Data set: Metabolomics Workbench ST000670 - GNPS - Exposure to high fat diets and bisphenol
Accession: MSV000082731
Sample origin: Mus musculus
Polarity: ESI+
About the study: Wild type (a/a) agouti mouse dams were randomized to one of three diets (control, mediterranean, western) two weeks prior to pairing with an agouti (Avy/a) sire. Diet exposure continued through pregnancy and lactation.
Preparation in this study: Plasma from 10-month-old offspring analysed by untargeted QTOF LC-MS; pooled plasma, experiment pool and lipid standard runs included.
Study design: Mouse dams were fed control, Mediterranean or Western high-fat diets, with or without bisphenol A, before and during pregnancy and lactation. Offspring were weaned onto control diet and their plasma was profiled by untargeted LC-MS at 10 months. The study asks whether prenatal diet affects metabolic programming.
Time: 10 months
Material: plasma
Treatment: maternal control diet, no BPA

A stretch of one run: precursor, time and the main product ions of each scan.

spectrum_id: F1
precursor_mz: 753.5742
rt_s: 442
#m/z | Relative
361.271 | 100
742.530 | 95
392.291 | 60
362.274 | 31
611.536 | 28
612.538 | 18
393.294 | 17
579.534 | 11
601.518 | 10
484.277 | 9
END

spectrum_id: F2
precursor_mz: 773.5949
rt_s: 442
#m/z | Relative
184.072 | 100
762.601 | 37
753.560 | 18
752.559 | 11
763.601 | 10
185.076 | 6
742.528 | 5
725.507 | 4
392.294 | 3
579.532 | 3
END

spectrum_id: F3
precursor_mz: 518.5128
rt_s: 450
#m/z | Relative
518.515 | 100
151.095 | 82
436.340 | 38
391.286 | 36
149.022 | 22
167.035 | 9
279.158 | 8
436.452 | 6
133.083 | 5
399.267 | 4
END

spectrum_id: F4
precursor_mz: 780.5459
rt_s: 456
#m/z | Relative
778.570 | 100
772.617 | 68
387.287 | 39
639.569 | 37
392.296 | 13
637.554 | 9
537.397 | 8
184.072 | 8
721.472 | 6
597.485 | 5
END

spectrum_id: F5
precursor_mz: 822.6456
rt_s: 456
#m/z | Relative
799.665 | 100
822.641 | 90
184.073 | 38
763.580 | 6
639.579 | 6
780.560 | 4
764.606 | 3
END

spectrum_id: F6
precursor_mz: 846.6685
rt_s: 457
#m/z | Relative
838.629 | 100
788.613 | 38
184.073 | 17
END

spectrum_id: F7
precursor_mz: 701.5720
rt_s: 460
#m/z | Relative
663.452 | 100
495.265 | 93
551.328 | 62
607.389 | 54
439.200 | 31
383.139 | 9
327.076 | 3
END

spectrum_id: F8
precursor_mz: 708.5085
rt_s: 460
#m/z | Relative
708.511 | 100
663.454 | 72
607.389 | 33
551.327 | 22
495.264 | 17
439.203 | 4
701.410 | 4
END

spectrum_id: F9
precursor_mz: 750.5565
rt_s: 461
#m/z | Relative
750.558 | 100
722.509 | 21
88.113 | 11
663.453 | 2
579.533 | 1
551.330 | 1
607.396 | 1
708.510 | 1
END

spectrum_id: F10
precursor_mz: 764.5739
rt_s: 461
#m/z | Relative
750.557 | 100
764.579 | 96
102.128 | 11
722.511 | 8
184.073 | 6
663.453 | 3
END

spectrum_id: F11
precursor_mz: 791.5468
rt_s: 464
#m/z | Relative
762.599 | 100
184.073 | 24
791.550 | 7
129.101 | 6
579.536 | 4
END

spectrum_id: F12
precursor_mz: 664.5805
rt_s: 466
#m/z | Relative
641.509 | 100
608.395 | 26
496.266 | 24
601.518 | 20
552.329 | 20
664.580 | 13
495.263 | 10
636.555 | 9
339.289 | 7
337.272 | 6
END

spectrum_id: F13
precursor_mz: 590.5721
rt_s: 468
#m/z | Relative
590.569 | 100
537.391 | 65
195.121 | 40
413.264 | 38
537.484 | 33
478.384 | 12
133.086 | 9
537.616 | 8
301.142 | 8
200.238 | 6
END

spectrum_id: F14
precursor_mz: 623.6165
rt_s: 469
#m/z | Relative
590.568 | 100
590.516 | 29
195.121 | 28
537.395 | 25
623.617 | 18
478.391 | 7
537.482 | 7
59.062 | 7
413.267 | 6
200.240 | 5
END

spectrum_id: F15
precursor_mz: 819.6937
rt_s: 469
#m/z | Relative
784.578 | 100
819.687 | 95
760.620 | 14
184.073 | 7
636.620 | 7
761.589 | 6
643.592 | 6
725.507 | 6
601.517 | 5
END

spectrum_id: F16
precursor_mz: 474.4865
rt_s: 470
#m/z | Relative
391.283 | 100
436.344 | 79
149.021 | 56
474.481 | 38
167.036 | 28
107.071 | 27
279.157 | 15
275.257 | 9
436.372 | 8
289.273 | 8
END

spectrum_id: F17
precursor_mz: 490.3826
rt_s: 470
#m/z | Relative
436.340 | 100
391.281 | 47
279.161 | 41
474.482 | 29
377.319 | 27
275.257 | 18
100.112 | 17
457.464 | 13
149.021 | 11
289.270 | 10
END

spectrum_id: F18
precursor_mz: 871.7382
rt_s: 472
#m/z | Relative
813.685 | 100
832.659 | 25
184.073 | 17
871.735 | 15
832.583 | 11
809.651 | 5
END

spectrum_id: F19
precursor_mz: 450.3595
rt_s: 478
#m/z | Relative
59.063 | 100
60.082 | 14
60.065 | 7
149.025 | 5
342.038 | 4
END

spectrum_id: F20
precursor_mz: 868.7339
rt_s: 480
#m/z | Relative
868.722 | 100
835.662 | 40
842.659 | 37
810.597 | 12
776.590 | 11
184.073 | 7
792.668 | 7
652.598 | 5
784.579 | 3
630.617 | 3
END

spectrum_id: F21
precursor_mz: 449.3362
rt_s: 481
#m/z | Relative
149.023 | 100
59.062 | 29
391.284 | 17
449.337 | 12
167.032 | 8
279.160 | 5
191.068 | 3
END

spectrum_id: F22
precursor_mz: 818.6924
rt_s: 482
#m/z | Relative
808.583 | 100
800.652 | 24
790.634 | 21
184.072 | 14
667.609 | 13
749.509 | 8
808.659 | 6
625.516 | 5
782.570 | 5
END

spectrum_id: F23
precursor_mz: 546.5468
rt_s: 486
#m/z | Relative
537.393 | 100
546.541 | 39
151.095 | 25
347.315 | 3
END

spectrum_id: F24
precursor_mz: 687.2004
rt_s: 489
#m/z | Relative
687.202 | 100
515.414 | 26
329.213 | 11
431.083 | 11
361.027 | 9
532.441 | 8
432.087 | 7
357.071 | 7
430.090 | 7
360.029 | 5
END

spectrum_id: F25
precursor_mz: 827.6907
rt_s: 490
#m/z | Relative
823.664 | 100
827.691 | 45
764.591 | 22
640.598 | 11
184.071 | 10
579.535 | 6
END

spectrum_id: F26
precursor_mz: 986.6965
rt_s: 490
#m/z | Relative
827.689 | 100
823.662 | 70
986.695 | 30
184.072 | 17
764.590 | 16
640.591 | 6
579.527 | 5
827.560 | 5
59.062 | 4
END

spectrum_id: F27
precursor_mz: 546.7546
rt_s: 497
#m/z | Relative
529.461 | 100
276.172 | 65
529.375 | 62
427.305 | 50
197.227 | 21
529.493 | 21
291.231 | 19
529.417 | 17
289.268 | 15
413.275 | 15
END

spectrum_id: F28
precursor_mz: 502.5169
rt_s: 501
#m/z | Relative
502.523 | 100
363.176 | 82
492.326 | 45
492.406 | 45
303.290 | 35
485.491 | 25
107.072 | 24
251.050 | 23
289.274 | 15
147.116 | 7
END

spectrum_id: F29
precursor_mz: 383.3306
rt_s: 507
#m/z | Relative
383.330 | 100
279.093 | 28
219.055 | 19
195.017 | 15
149.024 | 11
237.067 | 10
195.053 | 9
177.042 | 8
237.098 | 6
173.051 | 5
END

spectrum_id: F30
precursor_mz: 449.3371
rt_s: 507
#m/z | Relative
59.062 | 100
149.023 | 59
391.281 | 54
449.336 | 43
436.341 | 39
279.155 | 13
167.033 | 11
209.079 | 5
END

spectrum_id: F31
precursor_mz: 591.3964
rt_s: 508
#m/z | Relative
591.396 | 100
478.386 | 50
391.289 | 11
436.337 | 7
449.344 | 6
347.172 | 4
279.156 | 3
441.294 | 3
385.226 | 3
200.237 | 2
END

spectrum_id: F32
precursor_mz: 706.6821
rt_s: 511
#m/z | Relative
706.680 | 100
579.532 | 50
59.062 | 17
694.537 | 5
631.620 | 5
676.621 | 5
630.619 | 4
649.634 | 3
264.265 | 2
END

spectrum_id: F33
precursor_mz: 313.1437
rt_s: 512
#m/z | Relative
149.021 | 100
91.054 | 63
205.085 | 40
261.109 | 28
261.128 | 15
261.140 | 15
177.045 | 12
296.183 | 10
254.001 | 10
177.019 | 8
END

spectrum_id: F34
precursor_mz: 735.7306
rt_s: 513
#m/z | Relative
670.609 | 100
735.734 | 37
686.582 | 24
88.112 | 11
686.431 | 8
630.618 | 6
184.070 | 4
645.602 | 4
385.333 | 4
651.594 | 3
END

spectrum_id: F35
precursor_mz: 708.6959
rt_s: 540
#m/z | Relative
672.625 | 100
708.695 | 52
59.062 | 6
663.454 | 5
END

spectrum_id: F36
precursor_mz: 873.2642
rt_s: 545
#m/z | Relative
832.240 | 100
873.266 | 38
832.581 | 31
786.599 | 30
355.070 | 15
184.073 | 15
832.709 | 11
299.062 | 7
782.571 | 7
773.513 | 5
END

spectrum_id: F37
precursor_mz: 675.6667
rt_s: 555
#m/z | Relative
640.625 | 100
360.350 | 60
642.278 | 16
675.663 | 13
642.476 | 11
641.689 | 10
642.666 | 7
658.639 | 7
642.109 | 5
642.068 | 5
END

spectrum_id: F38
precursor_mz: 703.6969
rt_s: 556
#m/z | Relative
703.696 | 100
680.620 | 30
696.593 | 16
640.629 | 1
END

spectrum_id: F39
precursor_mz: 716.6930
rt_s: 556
#m/z | Relative
703.695 | 100
716.691 | 66
59.062 | 31
680.616 | 17
696.596 | 6
END

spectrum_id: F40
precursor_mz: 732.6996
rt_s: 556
#m/z | Relative
716.689 | 100
703.695 | 96
732.698 | 19
680.615 | 15
696.597 | 10
88.113 | 5
END

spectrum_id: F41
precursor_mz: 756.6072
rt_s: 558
#m/z | Relative
681.626 | 100
756.609 | 62
696.587 | 18
355.252 | 8
373.264 | 4
END

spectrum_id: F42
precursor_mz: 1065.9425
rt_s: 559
#m/z | Relative
391.286 | 100
640.630 | 63
675.667 | 23
1065.942 | 20
756.610 | 16
149.023 | 10
696.586 | 7
279.160 | 6
360.353 | 4
END

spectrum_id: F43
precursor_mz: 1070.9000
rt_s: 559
#m/z | Relative
413.267 | 100
680.622 | 89
1070.898 | 85
640.628 | 20
391.284 | 16
1065.941 | 7
675.665 | 5
END

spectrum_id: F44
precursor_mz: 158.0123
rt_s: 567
#m/z | Relative
130.158 | 100
56.965 | 58
98.976 | 38
153.010 | 26
55.000 | 16
54.990 | 5
END

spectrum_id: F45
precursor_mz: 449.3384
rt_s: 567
#m/z | Relative
413.266 | 100
59.062 | 59
449.336 | 30
436.342 | 30
391.284 | 26
149.022 | 18
301.140 | 12
167.032 | 11
279.162 | 7
END

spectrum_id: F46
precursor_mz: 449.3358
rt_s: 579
#m/z | Relative
59.061 | 100
449.336 | 47
393.294 | 19
149.022 | 11
150.026 | 10
151.028 | 8
393.218 | 4
168.036 | 3
END

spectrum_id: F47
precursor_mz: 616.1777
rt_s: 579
#m/z | Relative
616.175 | 100
449.341 | 24
557.160 | 17
599.435 | 3
449.299 | 3
614.207 | 2
556.183 | 1
393.286 | 1
449.217 | 1
449.274 | 1
END

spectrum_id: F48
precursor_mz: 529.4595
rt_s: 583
#m/z | Relative
529.460 | 100
464.367 | 27
235.170 | 14
219.174 | 8
512.351 | 7
139.123 | 7
447.350 | 5
221.129 | 4
464.295 | 4
167.040 | 4
END

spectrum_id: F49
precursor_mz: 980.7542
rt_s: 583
#m/z | Relative
963.727 | 100
980.755 | 32
655.491 | 12
291.231 | 10
END

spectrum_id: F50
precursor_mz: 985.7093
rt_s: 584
#m/z | Relative
985.709 | 100
963.723 | 47
980.755 | 11
655.492 | 6
291.232 | 3
677.472 | 2
END

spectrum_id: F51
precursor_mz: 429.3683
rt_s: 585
#m/z | Relative
429.372 | 100
165.090 | 25
383.333 | 7
191.106 | 6
205.123 | 4
149.094 | 3
177.089 | 3
163.112 | 3
393.276 | 2
88.113 | 1
END

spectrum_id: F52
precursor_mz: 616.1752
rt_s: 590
#m/z | Relative
616.177 | 100
515.410 | 89
329.214 | 26
557.160 | 13
532.439 | 12
143.016 | 9
532.468 | 7
532.403 | 6
532.375 | 6
347.227 | 4
END

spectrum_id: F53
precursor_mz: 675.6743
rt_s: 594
#m/z | Relative
658.647 | 100
640.627 | 67
616.174 | 55
383.331 | 45
338.340 | 36
675.673 | 23
360.352 | 11
321.316 | 9
303.306 | 3
END

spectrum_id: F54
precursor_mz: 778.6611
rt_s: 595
#m/z | Relative
478.388 | 100
778.659 | 67
743.621 | 62
761.626 | 25
491.337 | 24
271.046 | 8
255.051 | 7
507.335 | 6
239.058 | 5
289.058 | 5
END

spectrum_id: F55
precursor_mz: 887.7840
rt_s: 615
#m/z | Relative
877.723 | 100
884.281 | 28
887.774 | 26
884.768 | 15
580.829 | 10
579.819 | 10
612.883 | 8
581.831 | 7
611.878 | 7
582.841 | 5
END

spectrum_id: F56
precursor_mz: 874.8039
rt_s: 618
#m/z | Relative
577.511 | 100
576.508 | 89
601.511 | 67
857.751 | 58
575.501 | 55
600.507 | 50
834.756 | 32
574.491 | 15
603.525 | 15
599.503 | 13
END

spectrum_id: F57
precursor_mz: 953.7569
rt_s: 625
#m/z | Relative
929.755 | 100
953.758 | 77
END

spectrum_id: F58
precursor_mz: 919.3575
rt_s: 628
#m/z | Relative
919.350 | 100
614.893 | 94
613.889 | 73
615.902 | 14
612.886 | 8
916.405 | 3
END

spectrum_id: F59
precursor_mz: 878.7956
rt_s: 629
#m/z | Relative
575.501 | 100
601.518 | 96
577.517 | 85
878.795 | 25
603.531 | 18
874.782 | 13
857.758 | 4
578.517 | 3
END

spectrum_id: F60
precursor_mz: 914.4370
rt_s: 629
#m/z | Relative
610.873 | 100
609.867 | 87
611.879 | 82
612.885 | 46
613.891 | 18
608.859 | 14
END

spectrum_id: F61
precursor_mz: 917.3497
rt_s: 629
#m/z | Relative
612.883 | 100
917.340 | 93
613.889 | 66
611.878 | 23
614.896 | 12
914.402 | 3
END

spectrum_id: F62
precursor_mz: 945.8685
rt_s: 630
#m/z | Relative
612.883 | 100
613.890 | 62
945.864 | 15
611.876 | 11
614.892 | 8
917.340 | 8
END

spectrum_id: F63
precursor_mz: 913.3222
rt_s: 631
#m/z | Relative
913.320 | 100
905.754 | 80
609.865 | 18
608.859 | 15
610.871 | 15
611.878 | 10
612.883 | 6
613.887 | 3
END

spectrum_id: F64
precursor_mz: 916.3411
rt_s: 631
#m/z | Relative
916.335 | 100
611.877 | 46
612.884 | 43
613.890 | 17
913.318 | 7
610.871 | 6
609.865 | 3
608.858 | 2
614.894 | 2
END

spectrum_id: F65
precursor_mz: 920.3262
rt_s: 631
#m/z | Relative
615.897 | 100
614.895 | 87
611.878 | 64
612.885 | 62
613.891 | 53
916.339 | 35
610.872 | 7
616.900 | 4
END

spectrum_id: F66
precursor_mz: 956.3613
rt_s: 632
#m/z | Relative
922.300 | 100
956.360 | 16
922.734 | 3
END

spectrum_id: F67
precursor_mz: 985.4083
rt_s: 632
#m/z | Relative
970.874 | 100
985.411 | 70
956.774 | 54
88.113 | 10
971.748 | 7
970.721 | 5
955.765 | 4
863.561 | 3
END

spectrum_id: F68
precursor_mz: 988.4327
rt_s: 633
#m/z | Relative
988.429 | 100
985.409 | 21
88.112 | 13
970.876 | 11
956.774 | 7
985.712 | 6
985.801 | 5
985.890 | 5
906.760 | 2
955.769 | 1
END

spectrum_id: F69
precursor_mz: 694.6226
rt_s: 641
#m/z | Relative
370.355 | 100
579.534 | 72
371.359 | 38
372.362 | 23
373.366 | 7
369.353 | 5
162.136 | 4
148.120 | 4
147.117 | 4
END

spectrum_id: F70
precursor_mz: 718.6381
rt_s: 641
#m/z | Relative
579.533 | 100
370.356 | 60
371.358 | 47
372.362 | 25
694.632 | 24
369.352 | 15
694.540 | 11
677.605 | 7
373.369 | 6
396.371 | 5
END

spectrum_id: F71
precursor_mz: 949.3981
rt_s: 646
#m/z | Relative
369.351 | 100
949.402 | 90
644.940 | 31
716.632 | 23
645.950 | 17
612.883 | 14
613.890 | 10
END

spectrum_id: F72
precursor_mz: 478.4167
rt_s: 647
#m/z | Relative
88.113 | 100
369.352 | 30
383.363 | 5
383.330 | 4
END

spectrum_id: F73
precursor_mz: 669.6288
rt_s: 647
#m/z | Relative
371.359 | 100
369.352 | 100
370.355 | 80
669.628 | 63
372.361 | 46
478.389 | 21
640.600 | 11
161.132 | 6
135.116 | 4
147.117 | 3
END

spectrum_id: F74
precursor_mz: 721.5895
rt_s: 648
#m/z | Relative
709.586 | 100
721.590 | 71
383.366 | 34
704.632 | 12
671.571 | 11
327.230 | 6
END

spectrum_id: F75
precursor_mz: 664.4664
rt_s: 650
#m/z | Relative
649.589 | 100
369.352 | 27
664.459 | 16
562.402 | 14
361.310 | 9
647.543 | 8
373.307 | 6
577.415 | 4
649.463 | 4
END

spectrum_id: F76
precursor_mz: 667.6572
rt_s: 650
#m/z | Relative
370.356 | 100
369.352 | 70
END

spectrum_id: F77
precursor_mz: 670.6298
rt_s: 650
#m/z | Relative
370.354 | 100
369.350 | 72
667.619 | 20
371.357 | 9
372.361 | 8
670.632 | 6
161.131 | 5
147.116 | 4
END

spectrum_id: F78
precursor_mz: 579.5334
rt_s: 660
#m/z | Relative
579.529 | 100
413.266 | 98
149.024 | 15
391.285 | 13
436.276 | 9
436.341 | 8
301.148 | 8
109.100 | 3
391.195 | 3
95.088 | 3
END

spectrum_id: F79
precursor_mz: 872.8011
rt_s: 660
#m/z | Relative
580.537 | 100
867.814 | 60
579.534 | 46
END

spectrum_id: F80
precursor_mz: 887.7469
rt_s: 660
#m/z | Relative
872.775 | 100
580.538 | 10
867.810 | 10
887.744 | 9
579.534 | 4
END

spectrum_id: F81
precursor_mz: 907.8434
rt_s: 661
#m/z | Relative
894.805 | 100
907.850 | 85
872.774 | 71
887.748 | 14
580.535 | 7
608.568 | 6
634.578 | 6
867.817 | 6
887.816 | 5
607.568 | 5
END

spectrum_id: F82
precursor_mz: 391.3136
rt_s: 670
#m/z | Relative
149.023 | 100
167.033 | 13
279.158 | 6
END

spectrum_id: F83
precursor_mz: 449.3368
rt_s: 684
#m/z | Relative
413.266 | 100
449.341 | 38
59.062 | 31
301.141 | 4
END

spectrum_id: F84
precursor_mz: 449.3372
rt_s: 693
#m/z | Relative
449.342 | 100
59.062 | 97
END

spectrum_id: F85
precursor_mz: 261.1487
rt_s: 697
#m/z | Relative
98.975 | 100
196.020 | 72
178.045 | 69
195.054 | 68
196.057 | 66
201.061 | 61
176.022 | 59
195.017 | 58
158.011 | 58
159.015 | 56
END

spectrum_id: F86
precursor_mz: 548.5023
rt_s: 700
#m/z | Relative
537.393 | 100
475.414 | 44
548.504 | 32
419.352 | 30
149.059 | 18
167.069 | 9
531.477 | 8
531.407 | 6
451.364 | 4
468.388 | 4
END

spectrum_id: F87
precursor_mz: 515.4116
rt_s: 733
#m/z | Relative
515.412 | 100
329.215 | 42
143.015 | 33
455.223 | 13
342.965 | 10
88.112 | 9
414.273 | 7
437.207 | 5
55.019 | 4
498.460 | 4
END

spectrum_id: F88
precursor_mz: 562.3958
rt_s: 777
#m/z | Relative
562.401 | 100
88.112 | 19
482.403 | 16
545.365 | 6
465.374 | 4
413.287 | 2
303.933 | 2
465.393 | 2
END

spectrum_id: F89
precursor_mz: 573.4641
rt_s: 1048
#m/z | Relative
573.463 | 100
59.062 | 31
471.186 | 3
538.490 | 2
427.106 | 2
413.260 | 2
356.286 | 1
END

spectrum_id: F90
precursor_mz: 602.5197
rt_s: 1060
#m/z | Relative
602.515 | 100
88.112 | 24
212.117 | 22
427.307 | 3
483.372 | 2
455.344 | 2
441.324 | 2
413.268 | 1
585.421 | 1
133.089 | 1
END
